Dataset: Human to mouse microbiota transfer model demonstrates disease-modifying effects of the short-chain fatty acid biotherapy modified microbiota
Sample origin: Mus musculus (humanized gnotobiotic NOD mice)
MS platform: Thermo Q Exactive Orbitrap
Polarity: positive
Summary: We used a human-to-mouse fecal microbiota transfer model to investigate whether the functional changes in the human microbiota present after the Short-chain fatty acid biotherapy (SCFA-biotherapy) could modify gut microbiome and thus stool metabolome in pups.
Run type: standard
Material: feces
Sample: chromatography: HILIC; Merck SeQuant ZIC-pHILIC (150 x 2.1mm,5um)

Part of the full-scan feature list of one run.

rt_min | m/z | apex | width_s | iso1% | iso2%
11.23 | 199.1699 | 9.1e4 | 28 | - | -
11.23 | 140.9974 | 8.7e4 | 13 | - | -
11.25 | 392.2873 | 1.3e5 | 65 | - | -
11.25 | 227.1991 | 1.1e5 | 14 | - | -
11.25 | 968.7791 | 8.7e4 | 14 | - | -
11.25 | 636.7917 | 8.7e4 | 11 | - | -
11.27 | 340.2263 | 2.2e5 | 36 | - | -
11.27 | 171.1019 | 1.9e5 | 15 | - | -
11.27 | 166.1075 | 1.8e5 | 15 | - | -
11.27 | 189.1127 | 1.7e5 | 13 | - | -
11.27 | 552.8121 | 1.4e5 | 26 | - | -
11.27 | 290.8849 | 1.3e5 | 19 | - | -
11.27 | 125.0712 | 1.2e5 | 21 | - | -
11.28 | 307.2133 | 1.2e5 | 55 | - | -
11.28 | 621.8572 | 1.1e5 | 9 | - | -
11.28 | 135.0442 | 8.9e4 | 33 | - | -
11.30 | 211.0949 | 3.6e5 | 14 | - | -
11.30 | 125.0963 | 1.2e5 | 14 | - | -
11.31 | 206.1393 | 4.0e5 | 13 | - | -
11.31 | 480.8217 | 1.3e5 | 49 | - | -
11.31 | 608.7935 | 9.3e4 | 5 | - | -
11.31 | 155.1069 | 8.8e4 | 18 | - | -
11.33 | 422.1832 | 1.1e5 | 14 | - | -
11.33 | 676.8114 | 1.0e5 | 14 | - | -
11.33 | 356.8563 | 9.8e4 | 20 | - | -
11.33 | 157.0280 | 9.6e4 | 41 | - | -
11.36 | 357.2832 | 1.2e5 | 61 | - | -
11.36 | 240.1098 | 9.3e4 | 13 | - | -
11.36 | 238.1805 | 9.2e4 | 17 | - | -
11.36 | 180.1027 | 8.9e4 | 19 | - | -
11.38 | 212.0624 | 3.1e5 | 11 | - | -
11.38 | 277.7313 | 1.5e5 | 19 | - | -
11.38 | 235.1179 | 1.3e5 | 78 | - | -
11.39 | 340.2167 | 3.0e5 | 66 | - | -
11.39 | 212.1124 | 3.0e5 | 10 | - | -
11.39 | 405.1996 | 2.0e5 | 62 | - | -
11.39 | 227.1525 | 8.9e4 | 5 | - | -
11.41 | 88.0756 | 2.4e5 | 11 | - | -
11.41 | 100.1054 | 1.1e5 | 6 | - | -
11.42 | 158.0815 | 4.6e5 | 15 | - | -
11.42 | 212.0560 | 3.1e5 | 9 | - | -
11.42 | 340.2265 | 2.4e5 | 14 | - | -
11.42 | 778.8313 | 1.8e5 | 51 | - | -
11.42 | 340.1790 | 1.6e5 | 9 | - | -
11.42 | 884.7943 | 1.4e5 | 37 | - | -
11.44 | 732.7981 | 9.9e4 | 16 | - | -
11.46 | 294.2069 | 1.1e5 | 25 | - | -
11.46 | 245.1506 | 9.6e4 | 15 | - | -
11.46 | 131.1627 | 8.9e4 | 16 | - | -
11.46 | 228.2324 | 8.9e4 | 12 | - | -
11.46 | 130.1341 | 8.7e4 | 14 | - | -
11.47 | 316.1886 | 1.7e5 | 26 | - | -
11.47 | 379.2380 | 1.4e5 | 111 | - | -
11.47 | 236.1499 | 1.4e5 | 17 | - | -
11.49 | 319.8955 | 3.0e5 | 17 | - | -
11.49 | 403.1977 | 1.5e5 | 13 | - | -
11.49 | 425.8598 | 1.2e5 | 14 | - | -
11.49 | 682.5194 | 9.6e4 | 11 | - | -
11.50 | 348.7740 | 2.0e5 | 46 | - | -
11.50 | 213.9313 | 1.2e5 | 20 | - | -
11.50 | 157.0975 | 1.0e5 | 10 | - | -
11.50 | 297.9136 | 1.0e5 | 15 | - | -
11.50 | 549.8636 | 1.0e5 | 18 | - | -
11.52 | 107.9669 | 1.9e5 | 14 | - | -
11.52 | 674.8375 | 1.4e5 | 29 | - | -
11.52 | 163.1332 | 1.0e5 | 41 | - | -
11.54 | 381.8963 | 1.3e5 | 13 | - | -
11.54 | 138.0498 | 9.6e4 | 8 | - | -
11.55 | 88.0755 | 2.3e5 | 8 | - | -
11.55 | 530.8270 | 1.5e5 | 10 | - | -
11.55 | 147.9597 | 1.2e5 | 18 | - | -
11.55 | 359.8876 | 1.2e5 | 12 | - | -
11.55 | 239.1498 | 1.1e5 | 43 | - | -
11.55 | 403.8794 | 1.0e5 | 10 | - | -
11.55 | 240.1321 | 9.0e4 | 12 | - | -
11.57 | 253.9238 | 2.9e5 | 17 | - | -
11.57 | 187.1081 | 1.2e5 | 43 | - | -
11.57 | 348.1292 | 1.2e5 | 14 | - | -
11.57 | 173.1288 | 1.1e5 | 59 | - | -
11.57 | 738.8088 | 1.0e5 | 10 | - | -
11.57 | 230.1755 | 8.8e4 | 12 | - | -
11.58 | 165.0792 | 1.5e5 | 36 | - | -
11.58 | 527.8799 | 1.4e5 | 10 | - | -
11.58 | 227.1991 | 1.3e5 | 7 | - | -
11.60 | 133.0722 | 4.6e5 | 14 | - | -
11.60 | 170.0816 | 1.0e5 | 9 | - | -
11.60 | 127.0868 | 1.0e5 | 49 | - | -
11.60 | 192.1299 | 1.0e5 | 14 | - | -
11.62 | 212.0790 | 4.1e5 | 7 | - | -
11.62 | 88.0756 | 2.8e5 | 10 | - | -
11.62 | 208.1338 | 2.1e5 | 14 | - | -
11.62 | 226.9369 | 1.4e5 | 52 | - | -
11.62 | 203.1073 | 1.2e5 | 47 | - | -
11.62 | 252.1592 | 1.1e5 | 41 | - | -
11.62 | 401.2471 | 1.1e5 | 9 | - | -
11.63 | 212.0165 | 1.7e5 | 17 | - | -
11.63 | 229.1815 | 1.7e5 | 50 | - | -
11.63 | 140.9975 | 1.1e5 | 20 | - | -
11.65 | 189.1031 | 1.3e5 | 27 | - | -
11.66 | 168.0692 | 2.6e5 | 28 | - | -
